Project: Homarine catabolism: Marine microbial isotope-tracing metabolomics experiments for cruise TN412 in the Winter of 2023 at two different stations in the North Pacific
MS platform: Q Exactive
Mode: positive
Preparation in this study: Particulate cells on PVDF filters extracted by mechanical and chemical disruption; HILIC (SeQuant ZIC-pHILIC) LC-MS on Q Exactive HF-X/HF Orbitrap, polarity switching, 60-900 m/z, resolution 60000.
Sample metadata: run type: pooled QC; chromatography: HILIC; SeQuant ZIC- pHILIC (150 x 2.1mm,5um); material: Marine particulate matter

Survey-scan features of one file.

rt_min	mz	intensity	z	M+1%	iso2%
11.24	874.573	4.6e4	-	-	-
11.24	601.070	3.8e4	-	-	-
11.24	823.069	3.3e4	-	-	-
11.24	607.560	3.0e4	-	-	-
11.24	396.045	2.5e4	-	-	-
11.25	447.052	1.7e5	-	-	-
11.25	71.038	1.2e5	-	-	-
11.25	528.554	3.0e4	-	-	-
11.27	389.056	2.0e5	-	-	-
11.27	723.052	1.7e5	-	-	-
11.27	656.070	1.5e5	-	-	-
11.27	420.551	1.5e5	1	45	-
11.27	364.552	1.3e5	-	-	-
11.27	473.553	1.0e5	-	-	-
11.27	341.045	9.9e4	-	-	-
11.27	611.055	9.7e4	-	-	-
11.27	397.045	8.0e4	-	-	-
11.27	474.553	7.0e4	-	-	-
11.27	578.562	6.7e4	-	-	-
11.27	740.568	5.9e4	-	-	-
11.27	579.560	5.8e4	-	-	-
11.27	394.049	5.8e4	-	-	-
11.27	367.548	5.6e4	-	-	-
11.27	666.055	5.3e4	-	-	-
11.27	253.141	5.1e4	-	-	-
11.27	175.108	5.0e4	-	-	-
11.27	875.571	5.0e4	-	-	-
11.27	216.095	4.8e4	-	-	-
11.27	725.049	3.2e4	-	-	-
11.27	234.041	3.0e4	-	-	-
11.27	112.421	2.3e4	-	-	-
11.27	194.070	2.3e4	-	-	-
11.28	872.077	2.0e5	-	-	-
11.28	418.554	1.9e5	-	-	-
11.28	871.079	1.6e5	-	-	-
11.28	312.547	1.4e5	-	-	-
11.28	604.065	1.3e5	-	-	-
11.28	505.048	1.2e5	-	-	-
11.28	552.560	9.9e4	-	-	-
11.28	870.079	9.8e4	-	-	-
